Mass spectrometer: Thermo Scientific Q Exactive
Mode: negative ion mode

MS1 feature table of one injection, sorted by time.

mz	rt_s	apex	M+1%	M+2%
401.200	150	3.7e5	24	-
334.161	150	1.7e5	-	-
357.101	150	1.4e5	-	-
180.030	150	1.3e5	-	-
246.134	150	1.1e5	-	-
531.299	150	5.1e5	36	-
135.012	150	3.6e5	-	-
283.987	150	1.3e5	-	-
328.162	151	7.9e5	-	-
243.125	151	3.3e5	-	-
279.378	151	3.0e5	-	-
315.196	151	5.1e5	20	-
387.238	151	3.1e5	26	-
317.212	151	3.0e5	-	-
245.141	151	2.2e5	-	-
314.582	151	1.4e5	-	-
240.106	151	4.9e5	15	-
327.154	151	3.5e5	-	-
197.154	151	2.3e5	-	-
417.195	151	2.3e5	24	37
239.129	151	1.5e5	-	-
293.212	151	1.4e5	-	-
173.118	151	1.3e5	-	-
363.165	151	1.3e5	-	-
276.029	152	3.2e5	-	-
134.894	152	2.3e5	-	-
221.104	152	1.4e5	-	-
297.621	152	1.3e5	-	-
595.244	152	1.3e5	-	-
340.161	152	1.1e5	-	-
327.656	152	1.3e5	-	-
694.273	152	1.3e5	-	-
230.122	153	2.0e5	-	-
508.303	153	1.0e5	-	-
415.321	153	4.4e5	-	-
297.614	153	3.2e5	39	-
185.154	153	6.1e5	-	-
594.240	153	3.7e5	-	-
255.197	153	2.5e5	16	-
257.175	153	1.8e5	-	-
329.170	154	5.0e5	44	-
799.008	154	2.3e5	25	-
274.048	154	1.9e5	-	-
274.099	154	1.5e5	-	-
698.287	154	1.5e5	35	-
329.086	154	1.3e5	-	-
485.248	154	1.2e5	63	-
474.256	154	1.1e5	-	-
549.103	154	1.0e5	-	-
283.420	154	2.4e5	-	-
300.263	154	1.6e5	-	-
263.130	154	2.2e5	32	-
416.325	154	1.1e5	-	-
441.337	155	1.1e5	-	-
923.503	155	8.6e5	51	30
299.259	155	7.8e5	-	-
246.991	155	4.7e5	-	-
295.228	155	3.5e5	21	-
679.316	155	1.0e5	-	-
264.138	155	1.4e5	43	-
233.154	156	7.8e5	16	-
271.119	156	2.4e5	-	-
216.106	156	2.4e5	-	-
343.149	156	2.7e5	-	-
169.123	156	1.6e5	-	-
241.181	156	1.5e5	-	-
372.160	156	1.1e5	-	-
142.917	157	3.9e5	-	-
140.919	157	3.3e5	-	-
361.238	157	1.2e5	-	-
417.231	157	6.8e5	24	-
209.154	157	2.7e5	-	-
448.241	157	1.4e5	-	-
500.139	157	1.3e5	-	-
347.115	157	1.1e5	42	-
461.363	157	1.0e5	-	-
253.144	157	5.9e5	14	-
695.240	157	3.5e5	36	-
225.062	157	2.8e5	-	-
343.651	157	1.0e5	-	-
159.102	157	1.0e5	-	-
390.239	157	1.0e5	-	-
271.228	158	8.4e5	15	-
166.040	158	7.0e5	9	-
153.092	158	5.6e5	10	-
164.035	158	1.7e5	-	-
150.009	158	1.4e5	-	-
279.082	158	1.1e5	-	-
656.554	158	1.0e5	-	-
250.145	158	1.8e5	-	-
429.337	158	1.7e5	42	-
336.661	158	2.0e5	-	-
273.034	158	1.6e5	-	-
443.247	159	3.0e5	42	-
655.551	159	1.8e5	-	-
627.520	159	1.8e5	43	-
402.020	159	1.7e5	-	-
91.022	159	7.7e5	-	-
387.097	159	1.6e5	33	-
558.291	159	1.0e5	-	-
